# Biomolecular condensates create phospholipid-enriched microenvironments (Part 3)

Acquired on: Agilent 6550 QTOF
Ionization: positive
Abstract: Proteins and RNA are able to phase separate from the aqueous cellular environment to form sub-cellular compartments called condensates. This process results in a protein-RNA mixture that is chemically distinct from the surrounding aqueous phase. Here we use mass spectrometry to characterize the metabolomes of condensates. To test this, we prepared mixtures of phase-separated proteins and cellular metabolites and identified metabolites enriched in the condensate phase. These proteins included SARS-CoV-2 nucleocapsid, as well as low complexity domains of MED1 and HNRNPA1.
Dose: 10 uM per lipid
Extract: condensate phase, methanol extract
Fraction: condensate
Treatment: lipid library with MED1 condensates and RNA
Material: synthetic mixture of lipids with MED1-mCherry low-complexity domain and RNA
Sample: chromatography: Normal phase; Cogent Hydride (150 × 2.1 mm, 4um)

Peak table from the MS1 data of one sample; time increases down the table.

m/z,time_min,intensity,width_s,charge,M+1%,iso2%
434.312,7.42,2.3e4,4,-,-,-
125.107,7.52,2.0e4,23,-,-,-
170.118,7.65,1.9e4,7,-,-,-
182.081,7.67,2.4e4,6,-,-,-
646.457,7.67,2.1e4,8,-,-,-
372.078,7.73,2.1e4,58,-,-,-
253.130,7.83,2.2e4,7,-,-,-
275.111,7.85,1.9e4,7,-,-,-
420.332,7.91,2.6e4,86,-,-,-
150.059,7.93,2.5e4,7,-,-,-
198.149,7.93,1.9e4,45,-,-,-
441.296,7.95,1.9e4,4,-,-,-
408.275,7.96,2.2e4,21,-,-,-
86.096,7.96,2.2e4,6,-,-,-
952.172,7.98,1.5e4,19,-,-,-
89.071,8.06,2.5e4,62,-,-,-
263.125,8.06,2.0e4,4,-,-,-
638.101,8.08,1.6e4,35,-,-,-
272.186,8.10,1.5e4,14,-,-,-
144.066,8.13,2.1e4,21,-,-,-
102.127,8.15,1.8e4,42,-,-,-
393.058,8.15,1.5e4,24,-,-,-
254.175,8.16,1.6e4,44,-,-,-
86.096,8.18,2.4e4,6,-,-,-
441.296,8.18,1.5e4,4,-,-,-
307.300,8.20,1.4e4,28,-,-,-
149.023,8.24,2.5e4,68,-,-,-
241.216,8.24,2.2e4,66,-,-,-
269.248,8.24,1.8e4,51,-,-,-
775.594,8.24,1.4e4,26,-,-,-
240.232,8.26,2.8e4,9,-,-,-
121.051,8.26,2.4e4,62,-,-,-
415.212,8.26,1.9e4,56,-,-,-
291.265,8.26,1.8e4,36,-,-,-
263.234,8.26,1.7e4,45,-,-,-
199.169,8.26,1.5e4,31,-,-,-
269.211,8.28,1.6e4,40,-,-,-
196.170,8.28,1.5e4,36,-,-,-
314.182,8.29,2.7e4,10,-,-,-
335.331,8.29,1.4e4,27,-,-,-
